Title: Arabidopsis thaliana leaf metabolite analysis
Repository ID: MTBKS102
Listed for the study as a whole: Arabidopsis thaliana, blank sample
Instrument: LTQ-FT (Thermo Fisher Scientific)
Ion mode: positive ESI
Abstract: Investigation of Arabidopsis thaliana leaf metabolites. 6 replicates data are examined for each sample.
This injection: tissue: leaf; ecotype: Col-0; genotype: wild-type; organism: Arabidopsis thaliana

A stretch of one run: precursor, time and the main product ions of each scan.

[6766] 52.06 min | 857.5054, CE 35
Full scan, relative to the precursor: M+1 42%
MZ Int.
533.2916 791
534.2593 178
565.2573 999
566.2959 211
837.5132 64

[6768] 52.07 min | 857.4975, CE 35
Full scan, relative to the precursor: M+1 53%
MZ Int.
533.2113 791
534.2477 197
565.2745 999
566.3505 207

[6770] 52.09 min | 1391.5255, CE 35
MZ Int.
609.4562 231
1059.6230 999
1060.7617 462
1061.8309 328
1078.9784 215
1344.3649 281
1351.7283 437
1353.3678 632
1354.3893 256
1355.1239 220
1358.8274 263
1360.1975 330
1365.9680 445
1370.9183 394

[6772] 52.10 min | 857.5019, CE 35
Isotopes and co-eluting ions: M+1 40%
MZ Int.
533.2350 779
534.3288 182
565.2746 999
566.3800 245
837.5643 67

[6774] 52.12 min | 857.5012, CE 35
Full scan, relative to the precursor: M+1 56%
MZ Int.
533.2651 877
534.2878 202
565.2617 999
566.3090 234
837.5696 78

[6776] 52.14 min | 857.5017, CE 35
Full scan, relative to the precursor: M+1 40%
MZ Int.
533.2650 869
534.3037 186
565.2560 999
566.3422 217
837.5371 63

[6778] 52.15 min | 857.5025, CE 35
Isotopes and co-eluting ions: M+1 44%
MZ Int.
533.2673 821
534.3306 202
565.2885 999
566.3745 254
837.5278 66

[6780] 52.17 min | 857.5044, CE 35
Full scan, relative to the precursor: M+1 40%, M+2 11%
MZ Int.
533.2789 707
534.2850 224
565.2697 999
566.2520 223
837.4755 73

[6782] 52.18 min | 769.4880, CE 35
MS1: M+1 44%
MZ Int.
491.2815 999
492.2943 184
519.2751 402
520.2364 105

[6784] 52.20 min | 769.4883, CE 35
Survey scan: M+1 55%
MZ Int.
491.2429 999
492.2714 207
519.2860 421
520.2764 89

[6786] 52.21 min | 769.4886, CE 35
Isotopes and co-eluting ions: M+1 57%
MZ Int.
491.2112 999
492.3861 218
519.2948 388
520.3652 103

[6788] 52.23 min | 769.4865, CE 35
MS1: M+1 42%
MZ Int.
491.2580 999
492.3591 225
519.3091 386
520.2372 116

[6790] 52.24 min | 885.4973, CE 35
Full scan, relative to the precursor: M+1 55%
MZ Int.
533.2756 999
534.2964 203
593.2851 252
594.2375 93
825.4928 148
826.4954 81

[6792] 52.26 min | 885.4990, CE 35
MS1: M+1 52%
MZ Int.
533.2900 999
534.3027 225
593.2661 273
594.2630 76
825.4757 142
826.4550 64

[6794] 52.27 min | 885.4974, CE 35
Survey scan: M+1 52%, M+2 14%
MZ Int.
533.2567 999
534.2631 248
593.2670 360
594.3883 67
825.4182 169
826.5071 82

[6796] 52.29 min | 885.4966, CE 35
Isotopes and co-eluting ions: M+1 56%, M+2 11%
MZ Int.
533.2765 999
534.2832 238
593.2987 346
594.2758 109
825.4856 162
826.4174 79

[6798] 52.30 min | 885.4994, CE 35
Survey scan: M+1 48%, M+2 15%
MZ Int.
533.2406 999
534.3109 256
593.2670 392
594.2787 113
825.4453 183
826.5253 85

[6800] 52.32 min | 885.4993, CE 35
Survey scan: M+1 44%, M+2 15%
MZ Int.
533.2570 999
534.2661 223
593.2941 452
594.2836 105
825.4432 141
826.4633 80

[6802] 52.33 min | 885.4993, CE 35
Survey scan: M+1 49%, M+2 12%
MZ Int.
533.2479 999
534.2778 244
593.2736 541
594.3795 128
825.4095 185
826.4352 94

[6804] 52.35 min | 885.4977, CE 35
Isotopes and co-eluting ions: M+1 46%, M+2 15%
MZ Int.
533.3029 999
534.2620 249
593.2812 597
594.2602 153
825.4386 218
826.4318 95

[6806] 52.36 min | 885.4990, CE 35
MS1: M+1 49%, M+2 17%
MZ Int.
533.2545 999
534.2887 291
593.2362 766
594.3450 192
825.4402 253
826.3792 129

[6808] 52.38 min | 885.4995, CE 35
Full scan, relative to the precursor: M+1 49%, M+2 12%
MZ Int.
533.2479 999
534.2585 251
593.3199 734
594.3120 206
825.4630 240
826.4441 108

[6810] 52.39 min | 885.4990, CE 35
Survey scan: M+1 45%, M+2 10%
MZ Int.
533.2020 999
534.2307 249
593.3197 769
594.3059 239
825.4127 240
826.4603 102

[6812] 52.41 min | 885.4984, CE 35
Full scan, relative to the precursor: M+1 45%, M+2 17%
MZ Int.
533.2426 999
534.2192 284
593.3078 890
594.3271 236
825.4271 232
826.4142 139

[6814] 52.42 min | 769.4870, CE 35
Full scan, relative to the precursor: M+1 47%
MZ Int.
491.2336 999
492.3118 223
519.2333 413
520.2792 94

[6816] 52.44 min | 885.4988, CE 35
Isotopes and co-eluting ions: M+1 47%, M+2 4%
MZ Int.
533.2909 999
534.2567 252
593.2538 997
594.2932 254
825.4047 262
826.4418 142

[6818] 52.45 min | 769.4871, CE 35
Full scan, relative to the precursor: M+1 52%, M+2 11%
MZ Int.
491.2750 999
492.2936 257
519.3018 408
520.3140 107

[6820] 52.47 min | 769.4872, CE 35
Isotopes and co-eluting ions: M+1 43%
MZ Int.
491.2477 999
492.2503 225
519.3213 375
520.3417 116

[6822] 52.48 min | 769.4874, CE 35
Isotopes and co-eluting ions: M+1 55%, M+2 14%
MZ Int.
491.2896 999
492.3360 213
519.2183 380
520.2552 94

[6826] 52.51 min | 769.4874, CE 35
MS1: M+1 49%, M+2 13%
MZ Int.
491.2433 999
492.3560 205
519.2498 375
520.3705 102

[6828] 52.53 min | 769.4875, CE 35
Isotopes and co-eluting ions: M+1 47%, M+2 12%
MZ Int.
491.2029 999
492.2507 248
519.2817 436
520.3991 107

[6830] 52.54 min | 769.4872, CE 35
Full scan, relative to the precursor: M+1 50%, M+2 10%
MZ Int.
491.2586 999
492.3489 156
519.2821 394
520.2618 99

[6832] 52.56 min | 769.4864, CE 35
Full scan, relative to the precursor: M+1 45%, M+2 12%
MZ Int.
491.2408 999
492.2501 210
519.2454 401
520.2625 131

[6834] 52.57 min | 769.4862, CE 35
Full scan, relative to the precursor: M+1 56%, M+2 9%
MZ Int.
491.2425 999
492.3010 179
519.2990 381
520.3173 100

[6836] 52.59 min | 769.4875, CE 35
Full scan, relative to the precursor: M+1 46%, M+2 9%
MZ Int.
491.2567 999
492.2624 185
519.2453 416
520.3265 102

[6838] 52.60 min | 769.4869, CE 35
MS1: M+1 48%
MZ Int.
491.2725 999
492.2728 224
519.3483 360
520.4474 128

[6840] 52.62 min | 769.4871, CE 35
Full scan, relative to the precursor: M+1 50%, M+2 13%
MZ Int.
491.2417 999
492.2787 175
519.2344 383
520.3201 114

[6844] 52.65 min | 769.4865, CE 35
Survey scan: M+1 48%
MZ Int.
491.2727 999
492.2883 222
519.3235 442
520.3761 94

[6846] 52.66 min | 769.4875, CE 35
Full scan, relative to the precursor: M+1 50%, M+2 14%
MZ Int.
491.2099 999
492.2419 229
519.2803 413
520.2318 96

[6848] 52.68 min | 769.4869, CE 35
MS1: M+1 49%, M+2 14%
MZ Int.
491.1997 999
492.2258 238
519.2633 366
520.3852 125

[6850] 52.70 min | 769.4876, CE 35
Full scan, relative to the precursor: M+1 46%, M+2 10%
MZ Int.
491.2429 999
492.3091 172
519.2539 385
520.4167 111

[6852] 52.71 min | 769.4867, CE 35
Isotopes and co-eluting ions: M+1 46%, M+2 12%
MZ Int.
491.2352 999
492.3615 193
519.2604 415
520.3544 97

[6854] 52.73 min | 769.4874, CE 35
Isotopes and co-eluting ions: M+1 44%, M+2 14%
MZ Int.
491.2249 999
492.2106 238
519.2440 432
520.2811 124

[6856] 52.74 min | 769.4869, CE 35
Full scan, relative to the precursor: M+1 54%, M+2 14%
MZ Int.
491.2981 999
492.2703 224
519.3248 368
520.4141 88

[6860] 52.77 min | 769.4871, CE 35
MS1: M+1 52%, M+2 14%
MZ Int.
491.2806 999
492.3262 215
519.2645 436
520.3158 89

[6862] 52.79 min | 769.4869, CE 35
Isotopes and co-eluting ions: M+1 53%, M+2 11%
MZ Int.
491.2223 999
492.2421 220
519.2733 417
520.2396 106

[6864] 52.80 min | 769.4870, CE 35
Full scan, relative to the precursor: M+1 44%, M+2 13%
MZ Int.
491.2440 999
492.2656 228
519.2968 411
520.3839 79

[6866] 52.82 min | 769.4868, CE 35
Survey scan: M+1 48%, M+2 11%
MZ Int.
491.2284 999
492.2859 224
519.2628 400
520.3832 137

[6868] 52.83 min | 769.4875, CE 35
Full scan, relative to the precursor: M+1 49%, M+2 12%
MZ Int.
491.2084 999
492.1972 247
519.2305 375
520.3768 89

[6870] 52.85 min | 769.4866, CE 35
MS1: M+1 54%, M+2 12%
MZ Int.
491.2665 999
492.3036 209
519.2871 386
520.2909 100

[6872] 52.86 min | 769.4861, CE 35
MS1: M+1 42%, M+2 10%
MZ Int.
491.2083 999
492.2401 210
519.2600 420
520.2867 95

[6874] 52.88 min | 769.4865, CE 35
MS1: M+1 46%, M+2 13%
MZ Int.
491.2238 999
492.2743 215
519.3130 420
520.2700 103

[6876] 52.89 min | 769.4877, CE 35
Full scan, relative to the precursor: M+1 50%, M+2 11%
MZ Int.
491.2500 999
492.2606 180
519.3374 432
520.3253 82

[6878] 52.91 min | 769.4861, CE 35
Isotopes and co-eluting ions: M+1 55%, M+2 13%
MZ Int.
491.2438 999
492.3170 249
519.2885 430
520.3055 125

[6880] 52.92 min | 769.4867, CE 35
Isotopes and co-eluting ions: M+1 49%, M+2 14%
MZ Int.
491.2545 999
492.3407 214
519.2943 444
520.3361 130

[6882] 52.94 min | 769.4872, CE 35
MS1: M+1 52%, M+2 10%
MZ Int.
491.2085 999
492.2212 215
519.3379 366
520.4039 99

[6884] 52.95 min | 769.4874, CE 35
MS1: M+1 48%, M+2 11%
MZ Int.
491.3191 999
492.2994 241
519.3171 430
520.3921 96

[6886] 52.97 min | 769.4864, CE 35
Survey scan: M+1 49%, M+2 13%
MZ Int.
491.2097 999
492.3112 208
519.2797 444
520.4073 92

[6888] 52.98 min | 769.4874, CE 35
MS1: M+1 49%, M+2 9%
MZ Int.
491.2953 999
492.3508 194
519.3083 390
520.3945 112

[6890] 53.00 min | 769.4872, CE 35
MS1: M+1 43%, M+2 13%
MZ Int.
491.2060 999
492.3568 264
519.2783 427
520.3060 84
